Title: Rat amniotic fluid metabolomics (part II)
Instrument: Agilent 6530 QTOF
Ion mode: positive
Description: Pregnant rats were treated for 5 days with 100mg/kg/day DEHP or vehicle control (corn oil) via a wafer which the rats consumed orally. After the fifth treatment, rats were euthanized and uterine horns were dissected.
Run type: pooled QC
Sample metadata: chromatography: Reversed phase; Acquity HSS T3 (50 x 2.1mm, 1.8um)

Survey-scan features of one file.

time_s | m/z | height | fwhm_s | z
1198 | 140.962 | 2.9e3 | 12 | -
1198 | 200.024 | 2.7e3 | 84 | -
1199 | 381.261 | 6.0e3 | 5 | 1
1199 | 332.331 | 4.8e3 | 5 | 1
1199 | 156.990 | 2.6e3 | 44 | -
1199 | 151.037 | 2.6e3 | 36 | -
1199 | 337.106 | 1.9e3 | 33 | -
1200 | 328.144 | 3.1e3 | 6 | 2
1200 | 655.278 | 2.2e3 | 4 | 1
1203 | 129.027 | 3.6e3 | 59 | -
1204 | 140.993 | 6.0e3 | 72 | -
1204 | 415.144 | 2.2e3 | 4 | -
1204 | 228.589 | 8.9e3 | 5 | 2
1204 | 208.077 | 3.7e3 | 5 | -
1205 | 271.167 | 3.7e3 | 4 | -
1205 | 378.199 | 3.4e3 | 4 | -
1205 | 139.972 | 2.0e3 | 9 | -
1205 | 163.077 | 2.4e3 | 4 | -
1206 | 301.142 | 8.2e3 | 5 | 1
1206 | 185.100 | 2.5e3 | 5 | -
1206 | 149.019 | 2.1e3 | 6 | -
1207 | 263.171 | 3.4e3 | 5 | -
1207 | 285.147 | 2.9e3 | 6 | -
1207 | 142.034 | 2.7e3 | 6 | -
1208 | 757.355 | 2.9e3 | 5 | 1
1209 | 381.261 | 7.6e3 | 5 | 1
1209 | 173.972 | 2.0e3 | 27 | -
1209 | 310.235 | 3.0e3 | 6 | -
1214 | 129.026 | 3.4e3 | 11 | -
1214 | 142.028 | 2.8e3 | 2 | -
1215 | 139.972 | 2.1e3 | 8 | -
1215 | 140.962 | 2.7e3 | 7 | -
1216 | 395.364 | 8.9e3 | 5 | 1
1216 | 267.200 | 1.9e3 | 4 | -
1217 | 417.345 | 6.6e3 | 5 | 1
1217 | 266.208 | 4.3e3 | 4 | -
1217 | 173.972 | 1.9e3 | 21 | -
1219 | 142.029 | 2.7e3 | 5 | -
1220 | 255.197 | 2.9e3 | 6 | -
1220 | 139.973 | 1.9e3 | 6 | -
1220 | 156.988 | 2.7e3 | 15 | -
1221 | 267.194 | 2.0e3 | 4 | -
1222 | 335.227 | 2.0e3 | 9 | -
1222 | 332.331 | 5.9e3 | 7 | 1
1222 | 140.962 | 2.9e3 | 6 | -
1223 | 200.201 | 4.9e3 | 5 | -
1223 | 222.183 | 2.2e3 | 5 | -
1224 | 289.178 | 3.2e3 | 7 | 1
1224 | 367.248 | 1.9e3 | 3 | -
1229 | 398.328 | 1.9e3 | 8 | -
1229 | 211.568 | 5.2e3 | 7 | 2
1229 | 343.159 | 3.3e3 | 9 | -
1230 | 163.075 | 1.1e4 | 9 | 1
1230 | 140.962 | 2.9e3 | 7 | -
1230 | 151.035 | 2.6e3 | 4 | -
1231 | 427.106 | 2.0e3 | 11 | 1
1232 | 152.948 | 2.1e3 | 57 | -
1232 | 142.028 | 2.6e3 | 9 | -
1233 | 282.279 | 3.4e3 | 5 | -
1233 | 322.271 | 3.0e3 | 4 | -
1234 | 129.027 | 3.5e3 | 60 | -
1235 | 144.984 | 3.5e3 | 4 | -
1235 | 143.030 | 2.5e3 | 88 | -
1235 | 267.178 | 3.7e3 | 4 | -
1235 | 357.238 | 2.0e3 | 6 | 1
1235 | 337.105 | 2.0e3 | 11 | -
1238 | 319.225 | 2.8e3 | 47 | 1
1239 | 324.218 | 2.2e3 | 7 | -
1240 | 57.071 | 5.6e3 | 5 | -
1240 | 363.114 | 4.9e3 | 4 | 1
1240 | 302.070 | 3.2e3 | 4 | -
1240 | 324.222 | 2.4e3 | 5 | -
1241 | 149.023 | 1.0e4 | 4 | -
1241 | 579.293 | 6.0e3 | 4 | 1
1241 | 200.084 | 4.3e3 | 4 | 2
1241 | 179.571 | 2.3e3 | 5 | -
1241 | 273.182 | 2.1e3 | 5 | -
1242 | 281.182 | 3.4e3 | 5 | -
1243 | 140.069 | 2.0e3 | 22 | -
1243 | 128.987 | 8.3e3 | 537 | -
1243 | 142.032 | 2.9e3 | 15 | -
1244 | 267.175 | 6.2e3 | 4 | -
1245 | 313.146 | 6.6e3 | 5 | 1
1245 | 91.055 | 3.1e3 | 5 | -
1245 | 351.106 | 2.3e3 | 3 | -
1249 | 269.209 | 3.9e3 | 19 | -
1249 | 200.024 | 2.6e3 | 56 | -
1249 | 291.225 | 2.4e3 | 2 | -
1250 | 583.256 | 2.9e3 | 5 | 1
1250 | 330.337 | 2.5e3 | 4 | -
1250 | 579.293 | 9.0e3 | 3 | 1
1250 | 179.571 | 6.7e3 | 4 | 2
1250 | 363.111 | 6.0e3 | 3 | 1
1250 | 57.071 | 3.3e3 | 5 | -
1250 | 324.218 | 3.2e3 | 3 | 1
1251 | 200.084 | 5.9e3 | 4 | 2
1251 | 317.119 | 2.0e3 | 5 | -
1251 | 363.115 | 5.0e3 | 5 | 1
1254 | 173.970 | 1.9e3 | 23 | -
1256 | 355.243 | 2.1e3 | 16 | -
1256 | 683.319 | 4.0e3 | 4 | 1
1258 | 302.306 | 6.2e3 | 4 | 1
1258 | 311.218 | 2.5e3 | 4 | -
1258 | 324.262 | 2.0e3 | 5 | -
1260 | 378.242 | 3.3e3 | 9 | -
1261 | 295.180 | 5.9e3 | 3 | -
1261 | 142.032 | 2.5e3 | 7 | -
1263 | 424.343 | 2.0e3 | 4 | 1
1263 | 339.252 | 2.0e3 | 6 | -
1264 | 343.332 | 2.4e3 | 5 | 1
1265 | 389.197 | 4.3e3 | 5 | 1
1265 | 266.145 | 3.1e3 | 4 | -
1265 | 448.340 | 2.5e3 | 5 | -
1266 | 448.343 | 2.5e3 | 5 | -
1266 | 389.195 | 5.0e3 | 5 | 1
1266 | 505.274 | 3.0e3 | 4 | 1
1266 | 355.241 | 2.4e3 | 7 | -
1266 | 140.069 | 2.3e3 | 54 | -
1267 | 139.976 | 1.9e3 | 15 | -
1267 | 175.603 | 2.5e3 | 6 | -
1267 | 341.352 | 2.3e3 | 7 | -
1268 | 253.214 | 4.9e3 | 7 | 1
1268 | 291.192 | 2.6e3 | 8 | -
1268 | 277.213 | 2.2e3 | 19 | -
1270 | 279.211 | 2.0e3 | 4 | -
1270 | 173.965 | 2.0e3 | 24 | -
1271 | 339.249 | 4.2e3 | 7 | 1
1272 | 269.209 | 8.8e3 | 4 | -
1272 | 355.234 | 4.0e3 | 3 | -
1272 | 357.347 | 3.0e3 | 5 | 1
1272 | 286.311 | 2.5e3 | 4 | 1
1273 | 402.358 | 5.8e3 | 4 | 1
1273 | 241.214 | 2.7e3 | 5 | -
1273 | 265.181 | 2.6e3 | 7 | -
1273 | 185.993 | 2.2e3 | 27 | -
1274 | 355.242 | 2.6e3 | 7 | -
1275 | 371.327 | 8.5e3 | 5 | -
1275 | 393.309 | 8.4e3 | 4 | 1
1276 | 309.231 | 2.6e3 | 6 | -
1277 | 144.980 | 3.3e3 | 7 | -
1279 | 468.310 | 8.1e3 | 4 | 1
1279 | 400.342 | 6.7e3 | 4 | 1
1279 | 338.257 | 2.5e3 | 5 | -
1279 | 129.028 | 2.5e3 | 28 | -
1279 | 139.975 | 1.9e3 | 11 | -
1280 | 253.632 | 6.9e3 | 4 | -
1280 | 490.290 | 3.1e3 | 5 | -
1280 | 156.989 | 2.8e3 | 36 | -
1281 | 185.110 | 2.2e3 | 29 | -
1282 | 309.233 | 3.2e3 | 7 | -
1282 | 313.234 | 2.5e3 | 4 | -
1282 | 311.194 | 5.9e3 | 5 | -
1282 | 247.226 | 5.6e3 | 5 | 1
1282 | 331.183 | 2.5e3 | 3 | -
1282 | 352.220 | 2.1e3 | 4 | -
1282 | 237.220 | 2.0e3 | 4 | -
1283 | 255.231 | 6.2e3 | 5 | 1
1283 | 249.183 | 2.9e3 | 11 | -
1283 | 369.244 | 2.8e3 | 4 | -
1283 | 143.093 | 2.5e3 | 4 | -
1284 | 263.198 | 3.5e3 | 20 | -
1284 | 233.190 | 2.0e3 | 5 | -
1284 | 143.991 | 1.1e4 | 3 | -
1284 | 279.223 | 2.3e3 | 5 | -
1285 | 283.232 | 2.6e3 | 5 | -
1285 | 525.282 | 4.1e3 | 4 | -
1285 | 382.441 | 3.0e3 | 4 | -
1285 | 92.474 | 2.4e3 | 33 | -
1285 | 157.575 | 2.4e3 | 4 | -
1285 | 360.359 | 2.1e3 | 6 | -
1286 | 319.225 | 6.3e3 | 32 | -
1286 | 194.118 | 2.7e3 | 28 | -
1286 | 355.242 | 2.3e3 | 3 | 1
1286 | 337.110 | 2.2e3 | 14 | -
1286 | 421.234 | 1.1e4 | 4 | 1
1286 | 399.252 | 2.7e3 | 3 | -
1286 | 360.363 | 2.2e3 | 4 | -
1287 | 295.219 | 8.4e3 | 6 | -
1287 | 144.983 | 4.1e3 | 165 | -
1288 | 398.363 | 4.8e3 | 5 | 1
1288 | 317.208 | 3.2e3 | 8 | -
1288 | 355.244 | 2.3e3 | 4 | -
1288 | 613.267 | 2.9e3 | 5 | 1
1289 | 583.254 | 7.8e3 | 5 | 1
1289 | 343.226 | 3.9e3 | 6 | -
1289 | 339.248 | 2.2e3 | 12 | -
1289 | 127.985 | 6.1e3 | 513 | -
1289 | 645.291 | 4.1e3 | 5 | 1
1289 | 349.234 | 3.3e3 | 9 | -
1291 | 426.358 | 4.9e3 | 4 | -
1291 | 335.242 | 3.1e3 | 26 | 1
1291 | 338.240 | 1.9e3 | 4 | -
1291 | 186.597 | 3.1e3 | 4 | -
1291 | 311.208 | 2.4e3 | 4 | -
1291 | 324.253 | 1.9e3 | 5 | -
1292 | 310.238 | 4.6e3 | 4 | -
1292 | 279.219 | 2.4e3 | 4 | -
1292 | 324.258 | 2.0e3 | 12 | -
1292 | 284.238 | 5.4e3 | 5 | 1
1292 | 413.194 | 2.6e3 | 3 | -
1293 | 139.977 | 1.9e3 | 5 | -
1293 | 117.956 | 1.9e3 | 49 | -
1293 | 368.350 | 3.9e3 | 4 | -
1293 | 142.031 | 2.7e3 | 27 | -
1294 | 185.992 | 2.9e3 | 25 | -
1294 | 355.248 | 2.4e3 | 10 | -
1294 | 147.952 | 2.3e3 | 23 | -
1294 | 139.981 | 2.1e3 | 15 | -
1294 | 552.261 | 4.2e3 | 4 | 1
1294 | 295.608 | 4.0e3 | 5 | 2
1294 | 104.106 | 2.7e3 | 4 | -
1294 | 262.618 | 2.3e3 | 4 | -
1295 | 432.193 | 2.3e3 | 6 | 1
1295 | 151.036 | 2.4e3 | 94 | -
1295 | 265.634 | 2.3e3 | 4 | -
1295 | 361.236 | 2.1e3 | 4 | -
1296 | 358.367 | 2.5e3 | 4 | -
1296 | 542.323 | 2.4e3 | 4 | 1
1297 | 295.221 | 8.4e3 | 3 | 1
1297 | 115.958 | 5.2e3 | 129 | -
1297 | 278.640 | 3.8e3 | 3 | -
1297 | 518.324 | 3.1e3 | 4 | 1
1297 | 143.029 | 2.3e3 | 8 | -
1297 | 290.639 | 2.2e3 | 2 | -
1297 | 206.632 | 2.0e3 | 21 | -
1297 | 142.986 | 4.8e3 | 19 | -
1297 | 255.230 | 3.1e3 | 5 | -
1297 | 317.206 | 2.1e3 | 8 | -
1297 | 269.215 | 2.0e3 | 3 | -
1298 | 322.269 | 6.4e3 | 3 | -
1298 | 337.106 | 1.9e3 | 10 | -
1298 | 293.209 | 6.8e3 | 4 | -
1298 | 117.960 | 1.9e3 | 6 | -
1299 | 281.213 | 6.8e3 | 3 | -
1299 | 401.284 | 2.9e3 | 2 | -
1299 | 516.307 | 5.4e3 | 4 | -
1299 | 140.962 | 4.7e3 | 27 | -
1299 | 112.987 | 2.3e3 | 42 | -
1299 | 86.960 | 2.0e3 | 132 | -
1300 | 339.237 | 2.1e3 | 5 | -
1300 | 367.232 | 1.9e3 | 5 | -
1300 | 203.057 | 1.9e3 | 6 | -
1300 | 373.235 | 4.7e3 | 3 | -
1300 | 152.947 | 2.8e3 | 75 | -
1300 | 405.262 | 2.4e3 | 4 | -
1300 | 315.195 | 1.9e3 | 4 | -
1302 | 322.267 | 4.1e3 | 5 | -
1302 | 249.181 | 2.2e3 | 18 | -
1302 | 377.194 | 3.6e3 | 5 | -
1303 | 168.031 | 9.2e3 | 3 | -
1303 | 307.225 | 7.1e3 | 3 | -
1303 | 293.227 | 6.6e3 | 3 | -
1303 | 387.150 | 5.2e3 | 4 | -
1303 | 163.088 | 5.0e3 | 3 | -
1303 | 391.146 | 4.9e3 | 5 | 1
1303 | 262.169 | 4.6e3 | 3 | -
1303 | 390.157 | 3.3e3 | 3 | -
1303 | 418.169 | 2.6e3 | 3 | -
1303 | 209.067 | 1.9e3 | 3 | -
1303 | 318.264 | 1.1e4 | 4 | -
1303 | 449.296 | 7.1e3 | 4 | -
1303 | 657.390 | 4.6e3 | 3 | 1
1303 | 404.188 | 3.2e3 | 4 | -
1303 | 361.152 | 2.8e3 | 4 | -
1304 | 409.747 | 2.3e3 | 3 | -
1305 | 430.388 | 5.5e3 | 3 | 1
1305 | 303.230 | 2.1e3 | 3 | -
1306 | 291.145 | 4.8e3 | 6 | 2
1306 | 271.157 | 2.2e3 | 3 | -
1306 | 291.226 | 2.2e3 | 13 | -
1306 | 176.953 | 1.9e3 | 25 | -
1306 | 564.306 | 7.9e3 | 3 | -
1306 | 285.138 | 7.7e3 | 3 | -
1306 | 394.329 | 5.4e3 | 4 | -
1306 | 140.583 | 4.7e3 | 4 | -
1306 | 298.136 | 3.8e3 | 4 | -
1306 | 296.130 | 2.6e3 | 3 | -
1307 | 493.314 | 4.0e3 | 4 | -
1307 | 439.313 | 3.6e3 | 3 | -
1307 | 324.255 | 1.9e3 | 4 | -
1307 | 281.242 | 3.1e3 | 4 | -
1307 | 230.118 | 3.0e3 | 6 | -
1307 | 279.225 | 2.8e3 | 6 | -
1308 | 500.277 | 3.3e3 | 4 | 1
1308 | 351.250 | 3.2e3 | 17 | -
1308 | 322.247 | 2.3e3 | 5 | -
1308 | 367.233 | 2.2e3 | 8 | -
1308 | 347.220 | 1.9e3 | 5 | -
1308 | 373.235 | 5.0e3 | 9 | 1
1308 | 144.981 | 4.1e3 | 5 | -
1308 | 209.606 | 2.3e3 | 9 | -
1309 | 337.242 | 1.0e4 | 10 | -
1309 | 537.340 | 5.7e3 | 4 | 1
1309 | 441.228 | 4.7e3 | 4 | -
1309 | 397.245 | 2.7e3 | 9 | -
1309 | 434.269 | 2.2e3 | 3 | -
1309 | 260.641 | 2.2e3 | 4 | -
1309 | 482.325 | 2.1e3 | 3 | -
1310 | 297.211 | 1.0e4 | 2 | -
1310 | 275.132 | 3.0e3 | 4 | -
1310 | 448.279 | 2.8e3 | 3 | -
1310 | 213.638 | 2.1e3 | 14 | -
1310 | 194.119 | 2.0e3 | 10 | -
1310 | 578.277 | 6.7e3 | 8 | -
1310 | 275.626 | 6.6e3 | 7 | 2
1310 | 308.615 | 5.4e3 | 5 | -
1310 | 425.217 | 5.3e3 | 3 | 1
1310 | 513.299 | 4.7e3 | 3 | 1
1310 | 276.624 | 3.4e3 | 4 | -
1310 | 428.374 | 3.2e3 | 3 | -
1310 | 274.626 | 3.2e3 | 7 | -
1310 | 268.637 | 2.9e3 | 8 | -
1310 | 295.617 | 2.6e3 | 7 | -
1310 | 187.981 | 2.3e3 | 6 | -
1310 | 388.393 | 2.2e3 | 3 | -
1310 | 574.265 | 2.2e3 | 4 | -
1310 | 274.123 | 2.0e3 | 4 | -
1311 | 581.365 | 5.8e3 | 3 | 1
1311 | 294.238 | 5.4e3 | 3 | -
1311 | 293.215 | 4.7e3 | 14 | -
1311 | 341.228 | 4.2e3 | 3 | -
1311 | 584.294 | 3.4e3 | 4 | -
1311 | 319.225 | 1.0e4 | 14 | 1
1311 | 399.267 | 2.6e3 | 10 | -
1311 | 139.983 | 2.4e3 | 13 | -
1312 | 452.278 | 6.1e3 | 4 | -
1312 | 245.616 | 4.4e3 | 4 | -
1312 | 625.391 | 4.6e3 | 4 | 1
1312 | 295.225 | 4.6e3 | 5 | -
1312 | 307.241 | 4.1e3 | 5 | -
1312 | 211.932 | 2.4e3 | 46 | -
1312 | 400.381 | 2.1e3 | 3 | -
1313 | 302.224 | 3.5e3 | 2 | -
1313 | 97.971 | 3.0e3 | 19 | -
1313 | 303.228 | 2.2e3 | 8 | -
1313 | 255.229 | 2.2e3 | 6 | -
1313 | 144.064 | 2.3e3 | 5 | -
1313 | 343.201 | 2.1e3 | 4 | -
1314 | 140.961 | 5.2e3 | 21 | -
1314 | 431.316 | 4.5e3 | 3 | -
1314 | 214.918 | 4.2e3 | 128 | -
1314 | 453.297 | 3.6e3 | 4 | 1
1314 | 168.016 | 2.6e3 | 18 | -
1314 | 291.225 | 2.3e3 | 5 | -
1314 | 443.299 | 7.8e3 | 5 | 1
1314 | 308.618 | 6.7e3 | 8 | 2
1314 | 515.278 | 4.7e3 | 4 | -
1314 | 392.313 | 4.6e3 | 6 | -
1314 | 277.213 | 4.4e3 | 17 | 1
1314 | 310.221 | 2.7e3 | 9 | -
1314 | 146.959 | 2.0e3 | 23 | -
1315 | 276.626 | 3.4e3 | 5 | -
1315 | 669.415 | 2.7e3 | 4 | 1
1315 | 513.800 | 2.6e3 | 7 | -
1315 | 281.231 | 2.5e3 | 4 | -
1315 | 713.444 | 2.5e3 | 3 | 1
1315 | 279.227 | 2.4e3 | 5 | -
1315 | 348.286 | 2.0e3 | 7 | -
1315 | 283.230 | 1.0e4 | 2 | 1
1315 | 142.030 | 2.8e3 | 15 | -
1315 | 263.198 | 2.3e3 | 11 | -
1315 | 553.317 | 2.2e3 | 4 | -
1316 | 323.255 | 8.3e3 | 15 | 1
1316 | 353.263 | 5.1e3 | 14 | 1
1316 | 185.990 | 3.5e3 | 24 | -
1316 | 147.952 | 2.7e3 | 6 | -
1316 | 369.245 | 2.2e3 | 5 | -
1317 | 397.307 | 5.1e3 | 3 | -
1317 | 185.108 | 3.3e3 | 17 | -
1317 | 188.918 | 3.1e3 | 59 | -
1317 | 289.633 | 2.7e3 | 3 | -
1317 | 611.332 | 1.9e3 | 4 | -
1317 | 487.323 | 9.4e3 | 5 | 1
1317 | 288.633 | 5.5e3 | 3 | -
1317 | 321.625 | 4.7e3 | 4 | -
1317 | 604.294 | 3.8e3 | 3 | 1
1318 | 455.311 | 3.9e3 | 4 | -
1318 | 240.101 | 2.2e3 | 4 | -
1318 | 600.281 | 2.0e3 | 4 | -
1318 | 394.332 | 7.4e3 | 4 | -
1318 | 104.107 | 6.7e3 | 7 | -
1318 | 333.623 | 6.6e3 | 4 | 2
1318 | 626.285 | 2.1e3 | 3 | -
1318 | 328.611 | 1.9e3 | 3 | -
1319 | 628.293 | 8.1e3 | 3 | 1
1319 | 563.312 | 7.4e3 | 3 | 2
1319 | 478.293 | 6.5e3 | 3 | -
1319 | 624.280 | 5.3e3 | 3 | -
1319 | 301.631 | 5.2e3 | 3 | -
1319 | 634.309 | 4.8e3 | 3 | -
1319 | 293.644 | 3.9e3 | 3 | -
1319 | 582.292 | 3.0e3 | 3 | -
1319 | 607.325 | 2.7e3 | 4 | -
1319 | 299.135 | 2.4e3 | 3 | -
1319 | 320.621 | 2.3e3 | 4 | -
1319 | 553.327 | 1.9e3 | 4 | -
1319 | 547.337 | 1.9e3 | 4 | -
1319 | 343.191 | 7.9e3 | 3 | -
1319 | 531.350 | 6.1e3 | 5 | 1
1319 | 327.248 | 4.4e3 | 3 | -
